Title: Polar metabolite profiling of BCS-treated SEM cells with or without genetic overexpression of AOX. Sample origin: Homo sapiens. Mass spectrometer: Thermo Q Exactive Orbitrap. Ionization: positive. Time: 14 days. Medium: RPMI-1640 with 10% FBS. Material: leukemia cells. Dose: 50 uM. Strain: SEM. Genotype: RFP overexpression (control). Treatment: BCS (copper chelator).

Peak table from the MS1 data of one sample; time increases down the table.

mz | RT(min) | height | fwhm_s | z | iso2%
91.054 | 2.05 | 3.1e5 | 10 | - | -
153.090 | 2.05 | 2.2e5 | 13 | - | -
312.113 | 2.05 | 2.2e5 | 13 | - | -
397.303 | 2.05 | 2.2e5 | 10 | - | -
179.142 | 2.05 | 1.9e5 | 10 | - | -
946.707 | 2.05 | 1.8e5 | 19 | - | -
285.216 | 2.05 | 1.8e5 | 6 | - | -
438.167 | 2.05 | 1.7e5 | 6 | - | -
480.343 | 2.05 | 1.7e5 | 7 | - | -
171.101 | 2.05 | 1.7e5 | 10 | - | -
725.551 | 2.05 | 1.4e5 | 19 | - | -
241.143 | 2.05 | 1.4e5 | 21 | - | -
650.639 | 2.05 | 1.0e5 | 21 | - | -
258.205 | 2.08 | 5.1e5 | 9 | - | -
393.157 | 2.08 | 4.3e5 | 6 | - | -
114.037 | 2.08 | 3.6e5 | 7 | - | -
123.080 | 2.08 | 3.2e5 | 31 | - | -
373.059 | 2.08 | 2.9e5 | 7 | - | -
544.339 | 2.08 | 2.7e5 | 9 | - | -
233.078 | 2.08 | 2.6e5 | 6 | - | -
312.237 | 2.08 | 2.5e5 | 7 | - | -
608.383 | 2.08 | 2.3e5 | 6 | - | -
288.216 | 2.08 | 2.2e5 | 7 | - | -
286.200 | 2.08 | 1.5e5 | 18 | - | -
159.065 | 2.08 | 1.3e5 | 7 | - | -
223.132 | 2.08 | 1.2e5 | 9 | - | -
164.143 | 2.08 | 1.2e5 | 24 | - | -
281.195 | 2.10 | 4.9e5 | 7 | - | -
191.127 | 2.10 | 3.3e5 | 9 | - | -
252.059 | 2.10 | 3.1e5 | 7 | - | -
274.200 | 2.10 | 2.3e5 | 7 | - | -
494.322 | 2.10 | 2.2e5 | 7 | - | -
186.148 | 2.10 | 2.1e5 | 12 | - | -
220.132 | 2.10 | 2.1e5 | 6 | - | -
169.085 | 2.10 | 2.0e5 | 16 | - | -
285.093 | 2.10 | 1.9e5 | 15 | - | -
230.138 | 2.10 | 1.4e5 | 18 | - | -
169.122 | 2.10 | 1.2e5 | 6 | - | -
256.190 | 2.10 | 1.1e5 | 16 | - | -
515.411 | 2.10 | 1.0e5 | 15 | - | -
151.111 | 2.10 | 9.7e4 | 19 | - | -
520.331 | 2.13 | 5.2e5 | 7 | - | -
564.355 | 2.13 | 3.3e5 | 7 | - | -
183.101 | 2.13 | 3.1e5 | 10 | - | -
257.222 | 2.13 | 2.5e5 | 6 | - | -
310.109 | 2.13 | 1.9e5 | 12 | - | -
240.143 | 2.13 | 1.8e5 | 18 | - | -
210.148 | 2.13 | 1.4e5 | 6 | - | -
147.091 | 2.13 | 1.1e5 | 69 | - | -
290.268 | 2.13 | 1.1e5 | 18 | - | -
164.106 | 2.13 | 1.1e5 | 6 | - | -
253.104 | 2.15 | 3.0e5 | 108 | - | -
816.696 | 2.15 | 2.9e5 | 25 | - | -
155.106 | 2.15 | 2.3e5 | 24 | - | -
136.112 | 2.15 | 2.1e5 | 24 | - | -
395.992 | 2.15 | 2.0e5 | 7 | - | -
174.112 | 2.15 | 1.9e5 | 10 | - | -
150.127 | 2.15 | 1.8e5 | 106 | - | -
299.195 | 2.15 | 1.7e5 | 6 | - | -
286.211 | 2.15 | 1.7e5 | 7 | - | -
81.069 | 2.15 | 1.4e5 | 10 | - | -
371.324 | 2.15 | 1.3e5 | 9 | - | -
86.060 | 2.15 | 1.2e5 | 99 | - | -
213.159 | 2.15 | 1.1e5 | 27 | - | -
197.117 | 2.15 | 9.9e4 | 15 | - | -
215.127 | 2.15 | 8.8e4 | 10 | - | -
245.174 | 2.18 | 5.2e5 | 7 | - | -
180.101 | 2.18 | 4.8e5 | 9 | - | -
274.273 | 2.18 | 3.8e5 | 13 | - | -
138.127 | 2.18 | 3.6e5 | 7 | - | -
294.154 | 2.18 | 3.5e5 | 7 | - | -
277.127 | 2.18 | 3.3e5 | 7 | - | -
202.180 | 2.18 | 3.0e5 | 12 | - | -
247.087 | 2.18 | 2.6e5 | 9 | - | -
191.142 | 2.18 | 2.4e5 | 16 | - | -
346.154 | 2.18 | 2.4e5 | 9 | - | -
199.169 | 2.18 | 2.3e5 | 10 | - | -
345.283 | 2.18 | 2.2e5 | 7 | - | -
413.019 | 2.18 | 1.9e5 | 9 | - | -
184.111 | 2.18 | 1.6e5 | 12 | - | -
491.038 | 2.18 | 1.6e5 | 7 | - | -
513.113 | 2.18 | 1.4e5 | 9 | - | -
146.117 | 2.18 | 1.4e5 | 6 | - | -
83.085 | 2.18 | 1.3e5 | 6 | - | -
149.117 | 2.18 | 1.2e5 | 13 | - | -
90.091 | 2.18 | 1.2e5 | 96 | - | -
133.101 | 2.18 | 1.1e5 | 10 | - | -
203.061 | 2.18 | 1.0e5 | 16 | - | -
124.112 | 2.20 | 3.5e5 | 7 | - | -
173.132 | 2.20 | 3.4e5 | 7 | - | -
179.091 | 2.20 | 3.0e5 | 6 | - | -
238.044 | 2.20 | 2.8e5 | 7 | - | -
517.119 | 2.20 | 2.7e5 | 7 | - | -
450.319 | 2.20 | 2.3e5 | 9 | - | -
414.298 | 2.20 | 2.0e5 | 7 | - | -
196.117 | 2.20 | 1.8e5 | 6 | - | -
300.288 | 2.20 | 1.6e5 | 12 | - | -
121.101 | 2.20 | 1.6e5 | 7 | - | -
123.099 | 2.20 | 1.4e5 | 12 | - | -
223.153 | 2.23 | 4.1e5 | 7 | - | -
432.308 | 2.23 | 2.6e5 | 7 | - | -
156.138 | 2.23 | 2.3e5 | 13 | - | -
273.216 | 2.23 | 2.2e5 | 6 | - | -
499.098 | 2.23 | 2.0e5 | 6 | - | -
158.096 | 2.23 | 1.8e5 | 7 | - | -
267.180 | 2.23 | 1.5e5 | 9 | - | -
200.128 | 2.23 | 1.5e5 | 21 | - | -
327.981 | 2.23 | 1.5e5 | 6 | - | -
73.064 | 2.23 | 1.4e5 | 12 | - | -
128.107 | 2.23 | 1.3e5 | 16 | - | -
481.047 | 2.23 | 1.2e5 | 6 | - | -
154.122 | 2.23 | 1.2e5 | 12 | - | -
165.112 | 2.25 | 3.1e5 | 6 | - | -
153.102 | 2.25 | 1.5e5 | 10 | - | -
229.190 | 2.25 | 1.4e5 | 6 | - | -
246.242 | 2.25 | 9.9e4 | 9 | - | -
219.112 | 2.28 | 2.5e5 | 7 | - | -
252.156 | 2.28 | 2.2e5 | 6 | - | -
167.143 | 2.28 | 2.1e5 | 6 | - | -
202.086 | 2.28 | 1.8e5 | 7 | - | -
149.132 | 2.28 | 1.6e5 | 9 | - | -
253.164 | 2.28 | 1.5e5 | 7 | - | -
213.148 | 2.28 | 1.4e5 | 6 | - | -
155.117 | 2.28 | 1.4e5 | 9 | - | -
395.397 | 2.28 | 1.1e5 | 7 | - | -
270.102 | 2.28 | 9.5e4 | 94 | - | -
160.075 | 2.28 | 8.3e4 | 23 | - | -
187.096 | 2.28 | 6.5e4 | 38 | - | -
313.966 | 2.30 | 4.7e5 | 4 | - | -
233.124 | 2.30 | 4.6e5 | 6 | - | -
179.127 | 2.30 | 4.5e5 | 6 | - | -
451.060 | 2.30 | 3.5e5 | 7 | - | -
156.080 | 2.30 | 3.3e5 | 10 | - | -
219.056 | 2.30 | 3.0e5 | 6 | - | -
265.164 | 2.30 | 2.6e5 | 6 | - | -
555.040 | 2.30 | 1.9e5 | 7 | - | -
152.107 | 2.30 | 1.7e5 | 15 | - | -
259.201 | 2.30 | 1.7e5 | 6 | - | -
179.070 | 2.30 | 1.1e5 | 6 | - | -
168.138 | 2.30 | 9.2e4 | 19 | - | -
313.174 | 2.30 | 9.1e4 | 18 | - | -
168.101 | 2.30 | 8.4e4 | 21 | - | -
502.242 | 2.30 | 8.2e4 | 91 | - | -
253.154 | 2.30 | 7.4e4 | 83 | - | -
367.003 | 2.33 | 5.4e5 | 4 | - | -
170.153 | 2.33 | 5.4e5 | 6 | - | -
242.174 | 2.33 | 5.2e5 | 7 | - | -
262.150 | 2.33 | 5.2e5 | 4 | - | -
260.185 | 2.33 | 5.1e5 | 9 | - | -
174.148 | 2.33 | 4.3e5 | 7 | - | -
238.082 | 2.33 | 4.1e5 | 4 | - | -
400.241 | 2.33 | 3.7e5 | 6 | - | -
246.169 | 2.33 | 2.9e5 | 6 | - | -
186.112 | 2.33 | 2.6e5 | 9 | - | -
209.138 | 2.33 | 2.4e5 | 15 | - | -
153.127 | 2.33 | 2.3e5 | 4 | - | -
299.031 | 2.33 | 1.9e5 | 4 | - | -
471.066 | 2.33 | 1.7e5 | 7 | - | -
350.024 | 2.33 | 1.5e5 | 6 | - | -
156.101 | 2.33 | 1.4e5 | 27 | - | -
136.075 | 2.33 | 1.3e5 | 15 | - | -
245.137 | 2.33 | 1.3e5 | 4 | - | -
137.059 | 2.33 | 1.3e5 | 7 | - | -
125.107 | 2.33 | 1.2e5 | 8 | - | -
274.164 | 2.33 | 1.1e5 | 9 | - | -
166.086 | 2.33 | 1.1e5 | 17 | - | -
297.133 | 2.33 | 9.4e4 | 90 | - | -
140.107 | 2.33 | 8.7e4 | 23 | - | -
225.148 | 2.33 | 8.3e4 | 6 | - | -
212.127 | 2.33 | 7.9e4 | 18 | - | -
130.122 | 2.33 | 7.6e4 | 75 | - | -
214.143 | 2.33 | 6.5e4 | 12 | - | -
177.112 | 2.35 | 4.0e5 | 9 | - | -
183.112 | 2.35 | 2.4e5 | 11 | - | -
543.065 | 2.35 | 1.5e5 | 6 | - | -
226.143 | 2.35 | 1.4e5 | 6 | - | -
244.154 | 2.35 | 1.3e5 | 19 | - | -
229.154 | 2.35 | 1.3e5 | 6 | - | -
227.127 | 2.35 | 1.2e5 | 7 | - | -
174.112 | 2.35 | 1.1e5 | 27 | - | -
142.086 | 2.35 | 1.0e5 | 51 | - | -
119.089 | 2.35 | 9.0e4 | 89 | - | -
228.122 | 2.35 | 8.3e4 | 60 | - | -
195.113 | 2.35 | 7.6e4 | 12 | - | -
250.987 | 2.38 | 4.0e5 | 88 | - | -
184.133 | 2.38 | 3.3e5 | 9 | - | -
129.102 | 2.38 | 1.7e5 | 92 | - | -
194.117 | 2.38 | 1.6e5 | 102 | - | -
202.143 | 2.38 | 1.2e5 | 41 | - | -
160.133 | 2.38 | 1.1e5 | 35 | - | -
325.969 | 2.38 | 1.1e5 | 9 | - | -
154.044 | 2.38 | 1.1e5 | 125 | - | -
224.164 | 2.38 | 9.2e4 | 26 | - | -
161.164 | 2.40 | 2.2e5 | 109 | - | -
231.169 | 2.40 | 1.2e5 | 12 | - | -
798.532 | 2.40 | 5.9e4 | 18 | - | -
139.123 | 2.43 | 1.4e5 | 18 | - | -
123.040 | 2.43 | 6.2e4 | 60 | - | -
785.644 | 2.43 | 5.4e4 | 24 | - | -
146.165 | 2.45 | 8.1e4 | 41 | - | -
